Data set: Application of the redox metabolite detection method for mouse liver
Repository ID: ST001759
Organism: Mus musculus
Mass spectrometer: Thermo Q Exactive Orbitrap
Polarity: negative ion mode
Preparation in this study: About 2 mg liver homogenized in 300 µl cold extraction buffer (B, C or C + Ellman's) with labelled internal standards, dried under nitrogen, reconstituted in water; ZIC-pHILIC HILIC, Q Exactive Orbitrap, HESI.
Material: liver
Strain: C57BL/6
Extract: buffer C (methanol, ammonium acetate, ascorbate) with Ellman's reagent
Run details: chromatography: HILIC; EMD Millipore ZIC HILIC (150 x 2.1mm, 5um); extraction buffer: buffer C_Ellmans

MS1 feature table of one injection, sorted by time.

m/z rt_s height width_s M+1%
445.016 677 6.4e4 10 -
349.055 678 2.3e5 15 11
160.962 678 1.0e5 18 -
118.999 678 9.5e4 15 -
425.081 678 6.6e4 13 17
337.045 678 3.8e4 11 -
378.982 679 1.3e5 18 13
541.034 679 8.3e4 10 -
558.066 680 2.6e5 31 22
100.986 680 1.6e5 61 -
209.030 680 1.5e5 26 -
197.977 680 1.5e5 18 -
289.068 680 1.0e5 11 18
168.981 680 7.0e4 15 -
311.044 680 6.7e4 10 -
149.009 680 5.0e4 20 -
271.057 681 5.3e4 9 -
147.030 682 2.2e5 68 -
197.973 682 6.4e4 13 -
367.052 682 6.2e4 20 -
212.955 682 4.4e4 18 -
106.996 684 4.7e5 46 -
129.019 684 2.5e5 120 -
371.539 684 1.2e5 13 -
268.050 686 1.2e5 12 13
146.046 687 3.7e5 9 4
168.082 687 1.4e5 174 -
665.217 687 7.6e4 24 -
241.060 687 5.3e4 19 -
535.084 687 4.5e4 15 48
306.986 689 5.6e5 4 -
135.971 689 5.2e5 9 -
257.982 689 2.1e5 4 14
364.992 689 1.9e5 4 -
172.958 689 1.6e5 44 -
503.055 689 1.5e5 4 -
190.036 689 1.3e5 15 -
426.938 689 1.3e5 4 -
570.998 689 7.5e4 11 -
122.968 689 6.6e4 28 -
260.993 689 5.1e4 4 -
275.013 689 4.8e4 4 -
308.981 689 4.7e4 6 -
665.071 689 4.6e4 20 -
362.994 689 4.3e4 6 -
198.954 689 4.2e4 37 -
309.088 691 9.7e4 11 -
158.944 691 7.7e4 28 -
94.993 691 6.0e4 59 -
192.920 691 4.9e4 33 -
224.916 692 6.6e4 25 -
197.977 693 2.2e5 18 -
643.119 693 1.4e5 14 23
156.943 693 1.1e5 37 -
321.055 693 8.8e4 13 32
332.031 693 4.9e4 18 -
228.932 693 3.8e4 23 -
135.971 695 4.5e5 50 -
88.988 695 4.1e5 9 -
396.971 695 8.4e4 4 -
140.978 695 6.8e4 28 -
106.996 698 5.5e5 13 -
222.915 698 6.5e4 21 -
162.960 698 5.0e4 24 -
154.947 698 4.9e4 42 -
188.940 698 4.7e4 33 -
110.970 698 4.0e4 13 -
287.954 699 4.0e4 14 -
124.007 700 3.2e5 9 -
138.986 700 2.6e5 9 -
426.938 700 2.0e5 6 17
364.991 700 1.4e5 6 -
340.125 700 1.4e5 3 -
321.985 700 1.3e5 3 -
210.972 700 1.2e5 18 -
350.976 700 9.5e4 5 -
304.061 700 9.1e4 3 -
166.975 700 8.9e4 15 -
416.948 700 6.6e4 3 -
151.981 700 5.6e4 9 -
224.083 700 5.5e4 4 -
362.994 700 5.4e4 4 -
398.957 700 4.8e4 7 -
380.544 700 3.9e4 14 -
503.055 701 3.1e5 4 22
570.998 701 2.0e5 4 23
260.993 701 1.8e5 3 -
346.056 701 1.3e5 6 -
276.987 701 1.2e5 3 -
286.060 701 1.2e5 3 -
562.949 701 5.4e4 6 -
492.944 701 4.7e4 7 -
123.999 702 4.6e5 46 -
96.960 702 2.7e5 7 -
108.004 702 2.3e5 44 -
265.020 702 4.4e4 10 -
270.939 702 4.2e4 16 -
254.982 703 5.2e5 20 7
288.950 703 1.5e5 15 -
588.076 704 7.5e4 12 -
